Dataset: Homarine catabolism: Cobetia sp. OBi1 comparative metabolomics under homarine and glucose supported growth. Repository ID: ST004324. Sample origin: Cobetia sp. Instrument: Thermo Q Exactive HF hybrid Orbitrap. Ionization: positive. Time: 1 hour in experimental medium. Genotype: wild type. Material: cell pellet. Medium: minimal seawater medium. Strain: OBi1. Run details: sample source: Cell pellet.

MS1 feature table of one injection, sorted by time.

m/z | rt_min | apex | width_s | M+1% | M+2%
222.014 | 12.75 | 1.3e4 | 23 | - | -
304.162 | 12.75 | 1.3e4 | 13 | - | -
320.975 | 12.75 | 1.1e4 | 10 | - | -
206.022 | 12.75 | 1.1e4 | 19 | - | -
151.097 | 12.75 | 8.3e3 | 22 | - | -
304.017 | 12.75 | 7.9e3 | 16 | - | -
141.074 | 12.77 | 4.0e4 | 17 | - | -
200.032 | 12.77 | 4.0e4 | 18 | - | -
257.088 | 12.77 | 1.8e4 | 12 | - | -
155.087 | 12.77 | 9.7e3 | 21 | - | -
225.016 | 12.77 | 9.6e3 | 12 | - | -
148.080 | 12.77 | 8.0e3 | 5 | - | -
227.064 | 12.81 | 7.9e3 | 5 | - | -
413.165 | 12.82 | 7.5e4 | 12 | 15 | -
106.053 | 12.84 | 2.2e4 | 16 | - | -
522.074 | 12.84 | 1.8e4 | 15 | - | -
259.006 | 12.84 | 1.4e4 | 18 | - | -
288.290 | 12.84 | 8.9e3 | 29 | - | -
310.114 | 12.86 | 2.7e4 | 10 | - | -
332.096 | 12.86 | 2.2e4 | 8 | - | -
435.147 | 12.86 | 1.1e4 | 12 | - | -
396.917 | 12.86 | 1.0e4 | 40 | - | -
528.082 | 12.88 | 4.1e4 | 18 | 21 | -
550.065 | 12.88 | 1.9e4 | 14 | - | -
232.141 | 12.88 | 9.8e3 | 17 | - | -
314.034 | 12.88 | 8.6e3 | 12 | - | -
133.064 | 12.88 | 8.3e3 | 24 | - | -
290.064 | 12.88 | 8.1e3 | 10 | - | -
702.094 | 12.90 | 2.0e4 | 12 | - | -
697.138 | 12.90 | 1.7e4 | 12 | - | -
528.107 | 12.90 | 1.5e4 | 12 | - | -
492.325 | 12.90 | 8.8e3 | 64 | - | -
680.111 | 12.91 | 4.7e4 | 11 | 29 | -
391.008 | 12.91 | 3.0e4 | 15 | - | -
140.995 | 12.91 | 1.9e4 | 13 | - | -
276.108 | 12.91 | 1.6e4 | 12 | - | -
290.146 | 12.91 | 1.4e4 | 12 | - | -
120.081 | 12.91 | 1.4e4 | 17 | - | -
101.080 | 12.91 | 1.3e4 | 111 | - | -
166.098 | 12.91 | 8.9e3 | 31 | - | -
140.144 | 12.91 | 8.4e3 | 52 | - | -
237.016 | 12.93 | 5.9e4 | 14 | - | -
96.056 | 12.93 | 5.7e4 | 14 | - | -
259.148 | 12.93 | 4.8e4 | 144 | - | -
270.107 | 12.93 | 3.7e4 | 13 | - | -
120.056 | 12.93 | 3.2e4 | 15 | - | -
106.066 | 12.93 | 1.8e4 | 14 | - | -
134.097 | 12.93 | 1.2e4 | 18 | - | -
255.027 | 12.93 | 1.1e4 | 11 | - | -
73.085 | 12.93 | 9.6e3 | 59 | - | -
292.089 | 12.93 | 9.2e3 | 11 | - | -
156.139 | 12.93 | 8.0e3 | 26 | - | -
308.075 | 12.95 | 3.6e4 | 16 | - | -
335.012 | 12.95 | 2.2e4 | 14 | - | -
351.015 | 12.95 | 1.1e4 | 15 | - | -
165.071 | 12.97 | 1.1e4 | 84 | - | -
94.053 | 12.97 | 1.0e4 | 79 | - | -
139.039 | 12.97 | 9.6e3 | 8 | - | -
126.092 | 12.97 | 8.0e3 | 7 | - | -
78.956 | 12.98 | 2.9e4 | 66 | - | -
412.990 | 12.98 | 1.0e4 | 22 | - | -
144.081 | 12.98 | 9.9e3 | 30 | - | -
62.983 | 13.00 | 6.9e4 | 89 | - | -
313.101 | 13.02 | 7.6e4 | 11 | - | -
272.143 | 13.02 | 2.8e4 | 75 | - | -
335.083 | 13.02 | 1.4e4 | 10 | - | -
329.075 | 13.02 | 8.4e3 | 4 | - | -
125.038 | 13.04 | 3.1e4 | 133 | - | -
469.939 | 13.04 | 1.3e4 | 72 | - | -
338.066 | 13.04 | 1.2e4 | 6 | - | -
163.033 | 13.04 | 9.7e3 | 56 | - | -
128.107 | 13.04 | 9.2e3 | 89 | - | -
474.894 | 13.05 | 1.5e4 | 36 | - | -
361.209 | 13.05 | 1.3e4 | 14 | - | -
180.109 | 13.05 | 1.2e4 | 60 | - | -
458.026 | 13.05 | 1.1e4 | 48 | - | -
234.919 | 13.05 | 1.0e4 | 62 | - | -
140.021 | 13.05 | 9.1e3 | 88 | - | -
478.866 | 13.05 | 8.5e3 | 45 | - | -
143.049 | 13.05 | 8.0e3 | 20 | - | -
633.009 | 13.07 | 1.4e4 | 9 | - | -
645.199 | 13.07 | 8.5e3 | 8 | - | -
405.010 | 13.09 | 8.4e4 | 12 | 11 | -
422.037 | 13.09 | 3.0e4 | 12 | - | -
605.018 | 13.09 | 8.9e3 | 6 | - | -
162.009 | 13.11 | 7.7e4 | 297 | - | -
102.128 | 13.11 | 6.7e4 | 634 | - | -
611.028 | 13.11 | 4.3e4 | 12 | 17 | -
178.123 | 13.11 | 1.6e4 | 107 | - | -
313.112 | 13.11 | 1.0e4 | 11 | - | -
252.940 | 13.13 | 1.2e4 | 87 | - | -
85.040 | 13.13 | 1.1e4 | 35 | - | -
199.015 | 13.13 | 9.5e3 | 33 | - | -
157.989 | 13.13 | 8.2e3 | 23 | - | -
198.008 | 13.14 | 2.5e4 | 35 | - | -
156.981 | 13.14 | 1.3e4 | 51 | - | -
282.014 | 13.14 | 8.9e3 | 7 | - | -
449.078 | 13.16 | 5.4e4 | 13 | - | -
291.048 | 13.16 | 2.1e4 | 31 | - | -
106.972 | 13.16 | 1.9e4 | 84 | - | -
